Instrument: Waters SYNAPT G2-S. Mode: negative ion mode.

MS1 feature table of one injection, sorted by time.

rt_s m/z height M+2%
146 759.033 5.0e2 -
146 245.597 4.2e2 -
146 245.362 4.1e2 -
146 245.352 4.1e2 -
146 707.091 3.8e2 -
146 962.130 3.1e2 -
146 541.009 3.0e2 -
146 1063.182 2.9e2 -
146 199.097 2.1e2 -
146 245.647 2.0e2 -
146 1022.080 1.9e2 -
146 1020.138 1.7e2 -
147 245.383 9.8e2 -
147 245.404 7.3e2 -
147 245.259 6.4e2 -
147 245.119 6.2e2 -
147 245.487 5.7e2 -
147 245.200 4.9e2 -
147 776.059 4.4e2 -
147 486.018 4.2e2 -
147 552.087 4.0e2 -
147 1038.050 3.5e2 -
147 1055.082 2.8e2 -
147 523.076 2.6e2 -
147 609.144 2.4e2 -
147 1067.142 2.2e2 -
148 245.546 1.1e3 -
148 245.516 9.6e2 -
148 530.985 8.9e2 -
148 413.023 7.2e2 -
148 1064.166 5.3e2 -
148 245.267 4.9e2 -
148 245.343 4.2e2 -
148 171.102 3.7e2 -
148 538.074 3.5e2 -
148 276.091 3.0e2 -
148 262.987 2.3e2 -
148 1066.166 2.0e2 -
148 855.170 1.7e2 -
149 1035.155 1.4e3 42
149 754.083 9.9e2 -
149 274.010 9.9e2 -
149 1017.125 8.9e2 37
149 776.001 5.8e2 -
149 588.018 3.7e2 -
149 783.019 3.6e2 -
149 245.168 3.5e2 -
149 461.074 3.4e2 -
149 245.690 3.2e2 -
149 643.042 3.1e2 -
149 245.159 3.0e2 -
149 517.015 2.8e2 -
149 1078.182 2.7e2 -
149 760.034 1.7e2 -
150 170.082 1.1e3 -
150 405.212 1.0e3 -
150 217.108 1.0e3 -
150 249.011 1.0e3 -
150 326.966 9.3e2 -
150 245.424 9.3e2 -
150 245.496 8.8e2 -
150 240.124 8.8e2 -
150 543.944 8.2e2 -
150 245.330 6.4e2 -
150 245.314 5.8e2 -
150 397.021 3.7e2 -
150 463.985 3.5e2 -
151 193.035 1.3e3 -
151 529.066 1.3e3 -
151 113.024 1.1e3 -
151 522.075 8.8e2 -
151 721.070 6.3e2 -
151 137.060 5.6e2 -
151 510.054 4.4e2 -
151 245.100 3.9e2 -
151 245.639 3.5e2 -
151 1031.154 3.3e2 -
151 511.059 3.0e2 -
151 475.048 2.9e2 -
151 460.021 2.4e2 -
151 245.698 2.1e2 -
151 538.090 2.0e2 -
151 364.049 1.7e2 -
152 245.508 1.4e3 -
152 513.109 6.0e2 -
152 245.371 5.8e2 -
152 259.028 5.7e2 -
152 245.589 4.3e2 -
152 245.337 4.0e2 -
152 1048.164 3.0e2 -
152 246.465 1.8e2 -
153 416.192 1.8e3 -
153 1001.140 1.3e3 -
153 245.419 1.2e3 -
153 176.916 7.8e2 -
153 291.959 7.6e2 -
153 245.434 7.2e2 -
153 245.116 6.2e2 -
153 245.389 5.8e2 -
153 245.174 4.9e2 -
